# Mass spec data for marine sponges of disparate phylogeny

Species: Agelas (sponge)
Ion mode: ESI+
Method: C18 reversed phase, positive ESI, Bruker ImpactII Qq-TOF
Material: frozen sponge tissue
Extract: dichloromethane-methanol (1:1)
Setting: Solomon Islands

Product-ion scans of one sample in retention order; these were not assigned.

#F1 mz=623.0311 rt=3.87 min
<peaks>
'331.954','25';
'393.971','40';
'413.977','26';
'415.973','20';
'455.989','33';
'475.993','29';
'477.989','45';
'540.007','87';
'558.018','33';
'623.034','100'
</peaks>

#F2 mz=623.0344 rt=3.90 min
<peaks>
'331.953','18';
'393.972','28';
'413.979','16';
'415.973','18';
'455.988','30';
'475.994','37';
'477.990','43';
'540.005','86';
'558.015','40';
'623.033','100'
</peaks>

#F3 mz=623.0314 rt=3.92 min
<peaks>
'331.953','17';
'393.970','32';
'413.977','21';
'415.975','17';
'455.989','21';
'475.995','23';
'477.991','39';
'540.006','77';
'558.017','21';
'623.033','100'
</peaks>

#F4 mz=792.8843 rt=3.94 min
<peaks>
'74.072','9';
'328.892','5';
'330.890','10';
'332.887','4';
'401.956','41';
'402.959','7';
'403.954','100';
'404.957','15';
'405.952','39';
'406.954','5'
</peaks>

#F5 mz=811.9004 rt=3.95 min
<peaks>
'74.072','7';
'330.889','5';
'332.888','9';
'403.954','71';
'404.957','20';
'405.952','100';
'406.955','19'
</peaks>

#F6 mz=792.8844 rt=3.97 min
<peaks>
'74.071','7';
'328.893','4';
'330.890','8';
'389.938','4';
'401.956','43';
'402.959','7';
'403.954','100';
'404.956','12';
'405.952','38';
'406.956','4'
</peaks>

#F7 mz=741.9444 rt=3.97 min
<peaks>
'215.965','100';
'216.968','5';
'217.963','68';
'218.967','4';
'338.997','94';
'340.001','10';
'340.995','71';
'341.998','7';
'401.958','4';
'403.953','4'
</peaks>

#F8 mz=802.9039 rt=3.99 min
<peaks>
'74.072','8';
'328.892','8';
'330.890','7';
'401.956','98';
'402.959','12';
'403.954','100';
'404.957','10';
'405.952','17'
</peaks>

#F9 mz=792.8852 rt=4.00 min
<peaks>
'74.072','6';
'328.892','4';
'330.889','10';
'389.938','4';
'401.956','41';
'402.959','6';
'403.954','100';
'404.957','12';
'405.952','39';
'406.955','5'
</peaks>

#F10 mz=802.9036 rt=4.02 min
<peaks>
'74.071','7';
'328.892','7';
'330.890','8';
'401.956','100';
'402.958','12';
'403.954','99';
'404.957','9';
'405.952','17'
</peaks>

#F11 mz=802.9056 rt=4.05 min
<peaks>
'74.071','7';
'328.892','7';
'330.890','7';
'401.956','98';
'402.959','12';
'403.954','100';
'404.957','9';
'405.952','17'
</peaks>

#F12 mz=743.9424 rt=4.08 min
<peaks>
'215.965','81';
'216.969','9';
'217.963','100';
'218.967','7';
'338.998','79';
'340.001','13';
'340.996','96';
'341.998','11';
'344.023','13';
'403.954','7'
</peaks>

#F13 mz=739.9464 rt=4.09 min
<peaks>
'215.965','97';
'216.969','9';
'217.963','46';
'338.998','100';
'340.000','10';
'340.996','42';
'341.999','5';
'401.957','5'
</peaks>

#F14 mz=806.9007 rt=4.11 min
<peaks>
'74.072','8';
'328.892','4';
'330.890','9';
'332.888','3';
'401.956','43';
'402.959','6';
'403.954','100';
'404.956','13';
'405.952','39';
'406.954','4'
</peaks>

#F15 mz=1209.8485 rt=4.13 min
<peaks>
'401.956','49';
'402.959','7';
'403.954','100';
'404.956','13';
'405.952','44';
'406.954','5';
'804.901','8';
'806.900','11';
'808.897','8'
</peaks>

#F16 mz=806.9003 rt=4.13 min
<peaks>
'74.071','9';
'328.892','4';
'330.890','8';
'332.889','3';
'401.956','43';
'402.959','7';
'403.954','100';
'404.957','14';
'405.952','39';
'406.955','5'
</peaks>

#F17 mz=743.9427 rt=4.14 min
<peaks>
'215.965','79';
'217.963','100';
'218.966','8';
'338.997','78';
'340.001','12';
'340.995','95';
'342.000','15';
'344.024','15';
'401.957','7';
'403.954','10'
</peaks>

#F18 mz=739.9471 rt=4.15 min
<peaks>
'171.938','4';
'215.965','100';
'216.968','5';
'217.963','44';
'338.997','100';
'340.001','11';
'340.995','43';
'341.998','4'
</peaks>

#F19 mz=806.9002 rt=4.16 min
<peaks>
'74.071','8';
'328.892','4';
'330.890','8';
'332.888','3';
'401.955','43';
'402.958','7';
'403.953','100';
'404.956','14';
'405.951','40';
'406.954','5'
</peaks>

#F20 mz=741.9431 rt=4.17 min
<peaks>
'215.965','96';
'216.968','8';
'217.963','72';
'338.997','100';
'340.001','12';
'340.995','78';
'341.998','9';
'344.024','8';
'401.955','5';
'403.953','5'
</peaks>

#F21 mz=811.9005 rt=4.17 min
<peaks>
'74.071','7';
'330.890','6';
'332.888','9';
'403.953','71';
'404.957','19';
'405.952','100';
'406.955','18'
</peaks>

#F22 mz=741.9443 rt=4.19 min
<peaks>
'215.965','100';
'216.969','7';
'217.963','68';
'338.997','85';
'340.000','10';
'340.995','69';
'341.998','9';
'344.023','10';
'401.956','5';
'403.954','5'
</peaks>

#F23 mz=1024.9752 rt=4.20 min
<peaks>
'401.956','50';
'402.959','8';
'403.954','100';
'404.956','14';
'405.952','46';
'406.954','5'
</peaks>

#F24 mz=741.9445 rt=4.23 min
<peaks>
'171.938','4';
'215.965','100';
'216.968','7';
'217.963','69';
'338.997','92';
'340.000','14';
'340.995','71';
'341.999','9';
'344.025','12';
'401.955','6'
</peaks>

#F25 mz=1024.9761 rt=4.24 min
<peaks>
'401.956','49';
'402.959','8';
'403.954','100';
'404.956','13';
'405.952','44';
'406.954','5'
</peaks>

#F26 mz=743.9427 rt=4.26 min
<peaks>
'215.965','90';
'216.969','9';
'217.963','100';
'338.998','85';
'340.002','14';
'340.996','95';
'341.999','15';
'344.024','30';
'346.022','10';
'403.955','16'
</peaks>

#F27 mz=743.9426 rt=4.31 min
<peaks>
'215.965','94';
'217.963','100';
'338.997','91';
'340.001','16';
'340.995','100';
'341.999','14';
'344.024','31';
'346.022','14';
'401.956','13';
'403.954','16'
</peaks>

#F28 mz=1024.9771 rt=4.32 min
<peaks>
'74.071','4';
'401.956','50';
'402.959','7';
'403.954','100';
'404.957','13';
'405.952','45';
'406.955','6'
</peaks>

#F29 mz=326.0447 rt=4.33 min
<peaks>
'94.065','30';
'110.071','11';
'124.087','11';
'136.087','100';
'137.090','7';
'138.102','14';
'153.114','19';
'155.129','38';
'324.046','22';
'326.047','20'
</peaks>

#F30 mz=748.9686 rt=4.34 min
<peaks>
'173.092','33';
'217.963','49';
'340.996','43';
'344.024','81';
'345.027','14';
'346.022','100';
'347.026','13';
'401.956','18';
'403.955','57';
'405.953','23'
</peaks>

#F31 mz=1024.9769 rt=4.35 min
<peaks>
'74.072','3';
'401.956','50';
'402.959','8';
'403.954','100';
'404.957','14';
'405.952','44';
'406.955','6'
</peaks>

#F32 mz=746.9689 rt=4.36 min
<peaks>
'173.092','17';
'215.966','32';
'217.963','100';
'338.998','28';
'340.995','88';
'341.999','18';
'344.024','68';
'346.022','57';
'401.956','19';
'403.954','40'
</peaks>

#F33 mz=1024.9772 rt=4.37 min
<peaks>
'401.956','49';
'402.959','7';
'403.954','100';
'404.957','13';
'405.952','44';
'406.955','6'
</peaks>

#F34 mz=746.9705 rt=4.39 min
<peaks>
'173.092','20';
'215.965','33';
'217.963','100';
'338.997','25';
'340.996','80';
'341.999','15';
'344.024','58';
'346.022','47';
'401.956','18';
'403.954','34'
</peaks>

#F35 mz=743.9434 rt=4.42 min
<peaks>
'215.965','87';
'217.963','100';
'338.997','71';
'340.001','12';
'340.996','83';
'341.999','11';
'344.024','26';
'346.022','11';
'401.957','11';
'403.954','12'
</peaks>

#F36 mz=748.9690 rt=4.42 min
<peaks>
'173.092','30';
'217.963','50';
'340.995','48';
'341.999','13';
'344.024','78';
'345.027','12';
'346.022','100';
'401.956','20';
'403.954','56';
'405.952','30'
</peaks>

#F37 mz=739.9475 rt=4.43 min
<peaks>
'171.939','3';
'215.965','95';
'216.968','6';
'217.963','43';
'218.966','3';
'338.997','100';
'340.000','11';
'340.996','43';
'341.999','6'
</peaks>

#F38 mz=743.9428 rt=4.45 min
<peaks>
'215.965','88';
'217.963','100';
'338.998','67';
'340.001','11';
'340.996','82';
'341.999','10';
'344.024','23';
'346.023','9';
'401.956','9';
'403.955','9'
</peaks>

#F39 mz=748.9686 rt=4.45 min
<peaks>
'173.092','24';
'217.963','55';
'340.996','42';
'342.000','13';
'344.024','76';
'345.028','13';
'346.022','100';
'401.957','15';
'403.954','53';
'405.952','25'
</peaks>

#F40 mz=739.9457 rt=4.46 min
<peaks>
'168.066','4';
'171.939','4';
'215.965','100';
'216.968','6';
'217.963','42';
'338.998','94';
'340.001','10';
'340.996','44';
'341.999','4'
</peaks>

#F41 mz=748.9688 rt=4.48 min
<peaks>
'173.092','34';
'217.964','74';
'340.996','50';
'341.998','15';
'344.024','75';
'345.027','14';
'346.022','100';
'401.955','16';
'403.954','52';
'405.952','28'
</peaks>

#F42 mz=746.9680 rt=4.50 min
<peaks>
'173.092','12';
'215.965','33';
'217.964','100';
'338.998','25';
'340.995','79';
'341.999','14';
'344.024','36';
'346.022','27';
'401.956','10';
'403.954','20'
</peaks>

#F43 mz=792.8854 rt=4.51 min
<peaks>
'74.072','8';
'328.892','5';
'330.890','9';
'389.937','7';
'401.956','38';
'402.959','6';
'403.954','100';
'404.956','16';
'405.952','39';
'406.954','5'
</peaks>

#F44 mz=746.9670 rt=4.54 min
<peaks>
'215.965','36';
'217.963','100';
'218.967','9';
'338.997','28';
'340.995','91';
'341.999','17';
'344.024','32';
'346.022','27';
'401.956','9';
'403.954','18'
</peaks>

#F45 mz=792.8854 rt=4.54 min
<peaks>
'74.072','5';
'330.889','9';
'389.939','7';
'401.956','43';
'402.959','8';
'403.954','100';
'404.957','14';
'405.952','41';
'406.954','6'
</peaks>

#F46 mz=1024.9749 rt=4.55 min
<peaks>
'74.072','4';
'401.956','51';
'402.959','8';
'403.954','100';
'404.957','14';
'405.952','45';
'406.955','5'
</peaks>

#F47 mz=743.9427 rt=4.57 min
<peaks>
'215.965','87';
'217.963','100';
'338.998','82';
'340.001','14';
'340.996','98';
'341.999','14';
'344.024','20';
'346.023','8';
'401.956','8';
'403.955','9'
</peaks>

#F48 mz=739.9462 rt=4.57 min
<peaks>
'171.939','3';
'215.965','98';
'216.968','8';
'217.963','46';
'338.997','100';
'340.001','11';
'340.995','47';
'341.999','6'
</peaks>

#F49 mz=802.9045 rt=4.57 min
<peaks>
'74.072','8';
'323.036','3';
'328.892','9';
'330.890','9';
'401.956','100';
'402.959','12';
'403.954','99';
'404.958','10';
'405.952','17'
</peaks>

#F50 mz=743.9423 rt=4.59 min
<peaks>
'215.965','85';
'217.963','96';
'338.997','84';
'340.001','15';
'340.995','100';
'341.999','15';
'344.024','32';
'346.022','14';
'401.956','13';
'403.954','13'
</peaks>

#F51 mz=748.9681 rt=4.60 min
<peaks>
'173.092','28';
'217.963','43';
'340.996','37';
'344.024','83';
'345.027','14';
'346.022','100';
'347.025','11';
'401.956','15';
'403.954','54';
'405.951','23'
</peaks>

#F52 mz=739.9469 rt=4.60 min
<peaks>
'171.939','3';
'215.965','100';
'216.969','6';
'217.963','42';
'338.997','96';
'340.000','11';
'340.995','43';
'341.999','4';
'344.023','3';
'401.957','3'
</peaks>

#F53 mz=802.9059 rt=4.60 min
<peaks>
'74.072','8';
'328.892','9';
'330.890','8';
'401.956','100';
'402.958','11';
'403.954','96';
'404.956','8';
'405.952','16'
</peaks>

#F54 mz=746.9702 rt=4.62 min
<peaks>
'173.092','25';
'215.965','28';
'217.963','86';
'338.998','27';
'340.996','84';
'344.024','100';
'346.022','74';
'401.956','24';
'403.954','53';
'405.952','15'
</peaks>

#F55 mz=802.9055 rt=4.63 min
<peaks>
'74.071','10';
'328.892','8';
'330.890','9';
'401.956','99';
'402.959','13';
'403.954','100';
'404.957','10';
'405.952','18'
</peaks>

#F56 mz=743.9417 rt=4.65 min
<peaks>
'173.092','14';
'215.965','91';
'217.963','100';
'338.998','90';
'340.001','15';
'340.996','99';
'344.024','59';
'346.022','22';
'401.957','22';
'403.954','24'
</peaks>

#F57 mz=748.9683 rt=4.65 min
<peaks>
'173.092','28';
'217.964','23';
'340.996','21';
'344.024','84';
'345.027','12';
'346.022','100';
'347.026','11';
'401.956','15';
'403.954','51';
'405.953','23'
</peaks>

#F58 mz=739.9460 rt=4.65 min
<peaks>
'171.939','3';
'215.965','100';
'216.969','7';
'217.964','44';
'338.998','98';
'340.000','12';
'340.996','43';
'342.000','5';
'344.023','5';
'401.957','4'
</peaks>

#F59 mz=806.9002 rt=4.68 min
<peaks>
'74.072','6';
'328.892','4';
'330.890','9';
'332.888','3';
'401.956','42';
'402.959','6';
'403.954','100';
'404.957','13';
'405.952','39';
'406.955','5'
</peaks>

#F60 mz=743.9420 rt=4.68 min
<peaks>
'173.092','13';
'215.965','87';
'217.963','99';
'338.997','83';
'340.001','13';
'340.995','100';
'344.024','60';
'346.022','24';
'401.956','20';
'403.954','21'
</peaks>

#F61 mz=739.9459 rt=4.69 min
<peaks>
'171.939','4';
'215.965','96';
'216.968','6';
'217.963','46';
'338.997','100';
'340.001','12';
'340.996','45';
'341.999','5';
'344.024','6';
'401.958','4'
</peaks>

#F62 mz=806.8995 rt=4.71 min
<peaks>
'74.072','7';
'328.891','4';
'330.890','9';
'332.889','3';
'401.956','43';
'402.959','6';
'403.954','100';
'404.957','13';
'405.952','36';
'406.954','4'
</peaks>

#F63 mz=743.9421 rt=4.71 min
<peaks>
'173.092','18';
'215.965','90';
'217.963','100';
'338.997','81';
'340.996','94';
'341.999','13';
'344.024','90';
'346.022','36';
'401.956','31';
'403.954','32'
</peaks>

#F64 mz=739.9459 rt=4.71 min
<peaks>
'215.965','100';
'216.969','6';
'217.964','46';
'338.998','99';
'340.001','11';
'340.996','44';
'341.998','5';
'344.025','11';
'346.022','4';
'401.956','6'
</peaks>

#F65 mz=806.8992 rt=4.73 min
<peaks>
'74.072','10';
'328.892','4';
'330.890','11';
'332.888','5';
'401.956','47';
'402.959','7';
'403.954','100';
'404.957','12';
'405.952','36';
'406.955','5'
</peaks>

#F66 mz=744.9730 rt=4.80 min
<peaks>
'173.092','21';
'215.965','9';
'217.963','11';
'338.997','8';
'340.995','11';
'344.024','100';
'345.026','10';
'346.022','45';
'401.956','29';
'403.954','40'
</peaks>

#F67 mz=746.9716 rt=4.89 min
<peaks>
'173.092','25';
'330.891','5';
'344.024','100';
'345.027','12';
'346.022','69';
'347.025','8';
'401.956','20';
'403.954','38';
'404.956','5';
'405.952','12'
</peaks>

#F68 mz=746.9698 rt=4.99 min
<peaks>
'136.087','5';
'173.092','29';
'326.044','6';
'344.024','100';
'345.026','12';
'346.022','71';
'347.025','10';
'401.956','25';
'403.954','45';
'405.952','15'
</peaks>

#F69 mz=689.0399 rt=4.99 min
<peaks>
'155.081','6';
'173.092','40';
'344.024','100';
'345.027','15';
'346.022','98';
'347.025','12'
</peaks>

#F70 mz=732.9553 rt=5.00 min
<peaks>
'155.082','4';
'173.092','29';
'174.095','3';
'344.024','100';
'345.028','13';
'346.022','73';
'347.025','8';
'389.939','3'
</peaks>

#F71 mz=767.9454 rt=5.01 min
<peaks>
'154.061','5';
'155.082','4';
'173.092','28';
'344.024','99';
'345.027','15';
'346.022','100';
'347.025','13';
'421.929','5'
</peaks>

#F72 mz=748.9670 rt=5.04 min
<peaks>
'136.087','27';
'173.092','32';
'324.046','23';
'326.043','23';
'344.024','88';
'345.028','14';
'346.022','100';
'401.956','19';
'403.954','58';
'405.952','28'
</peaks>

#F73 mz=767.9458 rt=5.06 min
<peaks>
'154.061','4';
'155.081','4';
'173.092','28';
'344.024','100';
'345.027','13';
'346.022','92';
'347.025','12';
'421.929','3'
</peaks>

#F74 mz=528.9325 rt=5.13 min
<peaks>
'135.066','11';
'207.054','11';
'243.055','100';
'260.081','19';
'261.066','10';
'508.923','12';
'510.921','23';
'512.919','10';
'526.934','14';
'528.933','25'
</peaks>

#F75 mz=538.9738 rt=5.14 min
<peaks>
'120.056','32';
'137.082','13';
'152.056','53';
'229.083','31';
'254.078','14';
'259.105','26';
'271.105','100';
'272.107','11';
'536.975','18';
'538.973','35'
</peaks>

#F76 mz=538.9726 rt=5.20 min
<peaks>
'120.056','32';
'137.082','13';
'152.056','58';
'229.083','23';
'259.106','29';
'271.105','100';
'272.092','16';
'272.105','17';
'536.975','17';
'538.972','30'
</peaks>

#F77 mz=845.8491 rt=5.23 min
<peaks>
'136.051','48';
'153.077','100';
'179.056','18';
'401.920','26';
'403.918','66';
'404.921','13';
'405.916','28';
'419.931','26';
'421.928','70';
'423.927','30'
</peaks>

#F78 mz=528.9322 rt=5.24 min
<peaks>
'135.066','12';
'207.055','9';
'243.055','100';
'244.056','9';
'260.082','18';
'261.066','15';
'510.922','19';
'512.921','10';
'526.935','11';
'528.933','23'
</peaks>

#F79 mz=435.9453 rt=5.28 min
<peaks>
'110.072','19';
'112.051','100';
'126.066','20';
'138.066','28';
'292.875','33';
'401.920','17';
'403.919','43';
'405.926','20';
'433.946','26';
'435.945','60'
</peaks>

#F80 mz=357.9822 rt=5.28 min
<peaks>
'174.077','15';
'182.088','16';
'216.051','15';
'217.050','18';
'222.051','72';
'223.050','100';
'251.848','32';
'252.852','10';
'253.846','98';
'355.915','15'
</peaks>

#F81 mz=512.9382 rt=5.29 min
<peaks>
'165.113','98';
'222.051','19';
'223.050','23';
'233.071','68';
'245.070','100';
'262.097','35';
'355.984','18';
'356.984','26';
'510.942','39';
'512.939','85'
</peaks>

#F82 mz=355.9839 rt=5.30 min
<peaks>
'104.071','12';
'174.077','11';
'182.087','12';
'216.051','12';
'217.049','12';
'222.050','64';
'223.050','66';
'249.849','10';
'251.848','100';
'253.846','47'
</peaks>

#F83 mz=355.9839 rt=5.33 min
<peaks>
'104.071','13';
'174.077','14';
'182.087','13';
'216.050','16';
'217.050','13';
'222.050','67';
'223.050','63';
'249.850','12';
'251.848','100';
'253.846','50'
</peaks>

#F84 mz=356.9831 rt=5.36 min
<peaks>
'182.087','15';
'216.051','18';
'217.050','18';
'217.963','15';
'222.051','61';
'223.050','63';
'249.850','16';
'251.848','100';
'253.846','52';
'354.912','59'
</peaks>

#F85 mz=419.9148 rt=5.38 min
<peaks>
'82.029','10';
'122.072','9';
'124.051','26';
'136.050','12';
'152.046','100';
'153.048','6';
'153.077','10';
'173.104','6';
'251.848','7';
'403.918','6'
</peaks>

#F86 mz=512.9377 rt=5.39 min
<peaks>
'123.092','16';
'135.067','12';
'165.113','97';
'203.048','12';
'231.088','12';
'233.070','63';
'245.070','100';
'262.097','33';
'510.941','39';
'512.938','90'
</peaks>

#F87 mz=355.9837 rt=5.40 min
<peaks>
'182.087','14';
'198.077','27';
'217.050','13';
'222.050','42';
'223.049','46';
'249.850','17';
'251.848','61';
'253.846','26';
'276.996','100';
'278.994','53'
</peaks>

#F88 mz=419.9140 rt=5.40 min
<peaks>
'82.029','9';
'122.071','20';
'124.051','22';
'136.050','9';
'151.062','6';
'152.045','100';
'153.048','6';
'153.078','6';
'251.848','6';
'389.938','7'
</peaks>

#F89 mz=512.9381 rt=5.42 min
<peaks>
'123.092','18';
'165.113','99';
'203.048','12';
'231.088','16';
'233.070','60';
'245.070','100';
'260.114','11';
'262.097','35';
'510.941','47';
'512.938','91'
</peaks>

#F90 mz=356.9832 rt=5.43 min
<peaks>
'187.108','11';
'198.077','33';
'222.050','15';
'223.049','20';
'251.848','22';
'253.846','10';
'276.995','100';
'277.998','11';
'278.993','75';
'354.911','8'
</peaks>

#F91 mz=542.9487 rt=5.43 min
<peaks>
'135.066','14';
'137.082','12';
'152.049','29';
'201.032','11';
'243.055','100';
'260.081','20';
'292.108','20';
'510.923','20';
'540.960','37';
'542.950','36'
</peaks>

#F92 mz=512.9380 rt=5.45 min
<peaks>
'123.092','16';
'135.066','12';
'164.105','12';
'165.113','100';
'231.087','14';
'233.070','60';
'245.070','95';
'262.097','31';
'510.940','43';
'512.937','83'
</peaks>

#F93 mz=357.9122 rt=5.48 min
<peaks>
'187.107','12';
'198.077','49';
'199.080','5';
'251.847','4';
'276.995','100';
'277.998','12';
'278.993','96';
'279.996','9';
'355.914','35';
'357.911','82'
</peaks>

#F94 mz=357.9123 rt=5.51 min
<peaks>
'187.108','8';
'198.077','50';
'199.080','6';
'276.995','99';
'277.998','13';
'278.993','100';
'279.996','9';
'355.914','37';
'357.912','84'
</peaks>

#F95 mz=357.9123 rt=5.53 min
<peaks>
'187.108','7';
'198.077','51';
'199.080','5';
'223.049','4';
'276.996','100';
'277.998','13';
'278.994','100';
'279.996','9';
'355.914','35';
'357.912','82'
</peaks>

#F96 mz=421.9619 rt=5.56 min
<peaks>
'80.050','11';
'110.071','13';
'122.071','100';
'123.074','7';
'139.098','7';
'152.045','6';
'387.940','14';
'389.938','30';
'390.940','4';
'391.936','15'
</peaks>

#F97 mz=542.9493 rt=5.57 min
<peaks>
'134.058','7';
'135.066','16';
'201.033','9';
'243.054','100';
'244.058','9';
'260.082','20';
'508.923','15';
'510.923','28';
'512.922','14';
'542.949','12'
</peaks>

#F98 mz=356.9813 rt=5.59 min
<peaks>
'187.108','13';
'198.077','32';
'199.080','3';
'222.051','3';
'223.050','3';
'251.848','3';
'276.996','100';
'277.998','12';
'278.994','81';
'279.997','7'
</peaks>

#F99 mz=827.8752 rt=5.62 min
<peaks>
'110.072','14';
'122.071','100';
'123.074','6';
'139.098','12';
'387.940','25';
'388.943','4';
'389.938','61';
'390.941','8';
'391.937','26';
'392.939','4'
</peaks>

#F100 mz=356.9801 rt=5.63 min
<peaks>
'187.107','14';
'198.077','30';
'199.080','3';
'222.050','6';
'223.049','4';
'251.848','6';
'276.995','100';
'277.999','10';
'278.993','75';
'279.996','6'
</peaks>

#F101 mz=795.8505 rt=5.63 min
<peaks>
'110.071','14';
'122.071','100';
'123.075','6';
'139.098','11';
'155.129','3';
'164.105','3';
'387.940','23';
'389.938','58';
'390.941','6';
'391.937','23'
</peaks>

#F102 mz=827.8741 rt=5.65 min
<peaks>
'110.071','14';
'122.071','100';
'123.074','7';
'139.098','13';
'387.940','29';
'388.942','4';
'389.938','70';
'390.941','8';
'391.936','29';
'392.938','3'
</peaks>

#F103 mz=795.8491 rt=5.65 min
<peaks>
'80.049','3';
'110.071','12';
'122.071','100';
'123.074','6';
'139.098','12';
'387.940','25';
'388.942','4';
'389.938','61';
'390.941','8';
'391.936','24'
</peaks>

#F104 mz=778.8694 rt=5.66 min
<peaks>
'110.071','14';
'122.071','100';
'123.074','7';
'139.098','12';
'387.940','25';
'388.943','4';
'389.938','57';
'390.941','8';
'391.936','25'
</peaks>

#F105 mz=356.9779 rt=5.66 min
<peaks>
'187.108','11';
'198.077','32';
'222.050','6';
'223.049','7';
'249.850','5';
'251.848','11';
'276.996','100';
'277.999','12';
'278.994','85';
'279.997','7'
</peaks>

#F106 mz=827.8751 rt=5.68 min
<peaks>
'110.071','12';
'122.071','100';
'123.074','7';
'139.098','12';
'387.940','29';
'388.943','4';
'389.938','65';
'390.941','8';
'391.936','28'
</peaks>

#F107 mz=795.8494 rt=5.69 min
<peaks>
'110.072','13';
'122.071','100';
'123.074','6';
'139.098','12';
'387.941','25';
'388.943','4';
'389.938','59';
'390.941','7';
'391.937','24'
</peaks>

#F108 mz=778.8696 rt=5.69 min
<peaks>
'110.071','12';
'122.071','100';
'123.074','8';
'139.098','13';
'387.940','24';
'388.943','4';
'389.938','57';
'390.941','7';
'391.936','24';
'392.940','3'
</peaks>

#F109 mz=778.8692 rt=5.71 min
<peaks>
'110.071','14';
'122.071','100';
'123.074','6';
'139.098','13';
'387.940','24';
'388.944','4';
'389.938','57';
'390.942','6';
'391.936','24';
'392.938','3'
</peaks>

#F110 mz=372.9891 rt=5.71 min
<peaks>
'171.939','19';
'173.937','17';
'187.934','66';
'189.932','65';
'229.120','99';
'249.850','41';
'251.848','100';
'253.846','46';
'258.146','20';
'357.973','16'
</peaks>

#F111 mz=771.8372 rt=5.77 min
<peaks>
'110.072','14';
'122.071','100';
'123.075','8';
'138.066','7';
'139.098','14';
'387.941','28';
'388.907','5';
'389.938','62';
'390.941','8';
'391.937','22'
</peaks>

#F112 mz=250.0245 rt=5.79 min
<peaks>
'125.049','9';
'187.036','25';
'188.036','20';
'207.080','10';
'218.984','8';
'219.983','13';
'220.982','8';
'227.996','16';
'237.090','9';
'250.023','100'
</peaks>

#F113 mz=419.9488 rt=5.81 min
<peaks>
'95.060','13';
'110.059','23';
'120.054','24';
'127.085','11';
'137.081','61';
'152.080','100';
'169.107','52';
'387.919','11';
'417.947','18';
'419.945','46'
</peaks>

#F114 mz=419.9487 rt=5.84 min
<peaks>
'95.060','13';
'110.059','22';
'120.054','23';
'137.081','62';
'152.080','100';
'169.053','20';
'169.107','51';
'387.919','11';
'417.947','18';
'419.945','43'
</peaks>

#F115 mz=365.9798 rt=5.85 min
<peaks>
'171.937','100';
'173.935','99';
'215.093','34';
'227.102','52';
'245.112','33';
'249.847','41';
'251.845','82';
'253.843','39';
'266.873','21';
'268.871','43'
</peaks>

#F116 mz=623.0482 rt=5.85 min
<peaks>
'148.085','100';
'149.088','11';
'160.085','27';
'243.132','8';
'248.159','7';
'260.159','8';
'540.001','9';
'620.050','8';
'621.044','72';
'623.040','41'
</peaks>

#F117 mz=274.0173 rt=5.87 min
<peaks>
'173.031','18';
'187.037','98';
'188.036','100';
'207.080','15';
'250.990','14';
'251.989','16';
'254.848','18';
'271.875','14';
'272.201','16';
'274.016','80'
</peaks>

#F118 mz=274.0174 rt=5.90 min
<peaks>
'125.049','12';
'173.032','11';
'187.037','100';
'188.036','79';
'250.991','14';
'251.990','13';
'254.849','17';
'271.875','15';
'272.201','13';
'274.017','78'
</peaks>
